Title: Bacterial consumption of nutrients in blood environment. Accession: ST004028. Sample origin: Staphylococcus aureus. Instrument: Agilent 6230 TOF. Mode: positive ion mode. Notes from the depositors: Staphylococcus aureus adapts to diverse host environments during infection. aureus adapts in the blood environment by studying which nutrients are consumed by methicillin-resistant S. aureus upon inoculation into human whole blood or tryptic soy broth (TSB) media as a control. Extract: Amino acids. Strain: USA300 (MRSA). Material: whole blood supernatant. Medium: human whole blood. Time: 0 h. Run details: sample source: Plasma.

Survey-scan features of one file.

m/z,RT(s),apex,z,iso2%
485.273,551,1.1e4,1,-
401.131,552,1.5e4,-,-
147.113,552,9.5e3,-,-
484.272,554,3.5e4,-,-
127.021,555,1.4e4,-,-
489.321,555,8.9e3,-,-
274.872,556,4.2e4,-,-
290.846,556,2.4e4,-,-
233.077,556,1.6e4,-,-
429.295,556,9.6e3,-,-
594.744,556,9.0e3,-,-
311.126,556,8.8e3,-,-
321.135,556,8.6e3,-,-
274.883,557,4.1e4,-,-
401.278,557,9.9e3,-,-
445.303,557,9.2e3,-,-
374.819,557,8.0e3,-,-
241.164,558,2.3e4,-,-
182.055,559,3.2e4,-,-
397.253,559,2.6e4,1,-
241.153,559,2.3e4,-,-
510.783,559,1.2e4,-,-
208.882,559,1.1e4,-,-
112.995,559,1.0e4,-,-
526.776,559,9.6e3,-,-
206.895,560,4.6e4,-,-
182.066,560,3.2e4,-,-
397.262,560,2.7e4,-,-
290.857,560,2.6e4,-,-
358.845,560,2.0e4,-,-
144.109,560,1.3e4,-,-
490.227,560,1.0e4,-,-
567.287,561,1.7e4,2,-
277.116,561,1.3e4,-,-
526.307,561,1.3e4,-,-
575.273,561,1.0e4,1,-
292.856,561,8.4e3,-,-
206.883,562,4.9e4,-,-
533.284,562,4.7e4,2,-
525.295,562,3.4e4,2,-
533.782,562,3.1e4,2,-
358.833,562,1.9e4,-,-
472.322,562,1.6e4,2,-
567.279,562,1.5e4,2,-
442.795,562,1.3e4,-,-
475.324,562,1.2e4,-,-
473.326,562,1.1e4,-,-
401.267,562,1.1e4,-,-
276.871,562,1.0e4,-,-
144.099,562,9.9e3,-,-
182.134,562,9.6e3,-,-
484.813,562,8.4e3,-,-
490.218,562,8.3e3,-,-
534.783,562,8.2e3,-,-
533.292,563,4.8e4,2,-
472.332,563,1.9e4,2,-
473.336,563,1.1e4,-,-
652.406,564,4.0e4,1,12
484.264,564,3.7e4,-,-
400.132,564,3.0e4,-,-
442.805,564,1.2e4,-,-
517.312,564,1.2e4,2,-
426.821,565,1.8e4,-,-
503.335,565,1.5e4,-,-
284.029,565,1.1e4,-,-
591.388,565,9.8e3,-,-
559.288,565,9.2e3,-,-
147.101,565,9.1e3,-,-
158.150,565,8.4e3,-,-
690.360,565,8.3e3,-,-
417.049,566,1.8e4,-,-
164.117,567,1.6e4,-,-
284.040,567,1.1e4,-,-
184.091,568,4.4e4,-,-
141.027,568,9.6e3,-,-
268.057,568,7.9e3,-,-
197.123,569,1.0e4,-,-
365.173,569,9.2e3,-,-
503.342,570,1.5e4,1,-
208.893,570,1.1e4,-,-
415.042,571,2.7e4,-,-
473.103,571,1.6e4,-,-
680.472,571,8.0e3,-,-
184.103,572,4.4e4,-,-
233.089,572,1.7e4,-,-
418.223,572,1.3e4,-,-
453.216,572,1.1e4,-,-
141.037,572,8.9e3,-,-
182.145,573,8.7e3,-,-
353.221,574,4.2e4,-,-
489.210,574,1.9e4,-,-
516.244,574,1.9e4,-,-
262.178,574,1.7e4,-,-
435.201,574,9.2e3,-,-
294.205,575,3.2e4,-,-
179.092,575,2.4e4,-,-
82.986,575,1.5e4,-,-
418.212,575,1.2e4,-,-
448.254,575,1.2e4,-,-
674.356,575,8.5e3,-,-
358.979,575,8.0e3,-,-
140.036,576,4.7e4,-,-
133.142,577,1.3e4,-,-
322.197,577,8.0e3,-,-
368.239,578,2.9e4,-,-
471.105,578,2.5e4,-,-
354.225,578,1.2e4,-,-
244.144,580,1.3e4,-,-
292.132,580,8.0e3,-,-
140.027,581,4.8e4,-,-
484.256,581,3.0e4,-,-
186.219,581,2.8e4,-,-
194.115,581,2.5e4,-,-
127.011,581,1.5e4,-,-
328.284,581,1.4e4,-,-
244.132,581,1.2e4,-,-
453.212,581,9.9e3,-,-
365.163,581,8.5e3,-,-
505.184,581,8.4e3,-,-
123.018,582,3.6e4,-,-
471.112,582,2.6e4,-,-
409.196,582,8.5e3,-,-
405.118,583,1.6e4,-,-
266.164,583,8.9e3,-,-
123.009,584,3.7e4,-,-
131.113,584,3.2e4,-,-
447.140,584,1.9e4,1,29
575.490,584,1.9e4,-,-
417.040,584,1.7e4,-,-
405.108,584,1.6e4,-,-
401.123,584,1.5e4,-,-
277.105,584,1.3e4,-,-
269.099,584,1.2e4,-,-
55.026,584,1.1e4,-,-
445.293,584,8.9e3,-,-
256.177,585,1.6e4,-,-
112.900,585,1.2e4,-,-
113.005,585,1.0e4,-,-
485.266,586,1.1e4,-,-
497.264,586,1.1e4,1,-
400.124,587,3.0e4,-,-
257.101,587,2.5e4,-,-
69.041,587,1.7e4,-,-
422.302,587,1.5e4,1,-
112.891,587,1.2e4,-,-
155.121,587,1.2e4,-,-
298.128,587,8.8e3,-,-
391.080,587,8.0e3,-,-
553.375,588,3.8e4,-,-
575.498,588,2.0e4,-,-
311.137,588,1.0e4,-,-
391.090,588,8.5e3,-,-
189.061,589,5.1e4,-,-
561.237,589,1.1e4,-,-
429.297,589,9.4e3,-,-
189.049,590,4.9e4,-,-
171.182,590,4.1e4,-,-
139.031,590,3.9e4,-,-
87.051,590,1.9e4,-,-
497.256,590,9.7e3,-,-
217.102,590,8.6e3,-,-
424.286,590,8.5e3,-,-
61.040,590,8.3e3,-,-
505.194,591,9.4e3,-,-
424.295,592,8.5e3,-,-
553.368,593,4.0e4,1,19
178.121,593,3.1e4,-,-
90.087,593,1.6e4,-,-
256.167,593,1.5e4,-,-
326.886,593,1.1e4,-,-
410.848,593,1.1e4,-,-
554.379,594,1.6e4,-,-
680.479,594,1.0e4,-,-
578.392,594,8.6e3,-,-
409.189,594,8.3e3,-,-
380.344,594,8.2e3,-,-
267.118,595,2.6e4,1,-
422.311,595,1.6e4,-,-
261.138,595,9.2e3,-,-
131.999,596,3.6e4,-,-
267.108,596,2.5e4,-,-
242.923,596,1.2e4,-,-
158.149,596,1.1e4,-,-
92.067,596,8.1e3,-,-
399.296,597,2.0e4,-,-
61.046,597,9.1e3,-,-
458.391,597,8.7e3,-,-
125.070,597,8.4e3,-,-
173.027,599,2.8e4,-,-
75.040,599,2.6e4,-,-
190.044,599,2.5e4,-,-
144.978,599,2.4e4,-,-
124.075,599,2.3e4,-,-
83.056,599,2.1e4,-,-
152.065,599,2.0e4,-,-
78.087,599,1.7e4,-,-
116.112,599,1.6e4,-,-
108.075,599,1.6e4,-,-
133.129,599,1.4e4,-,-
169.085,599,8.6e3,-,-
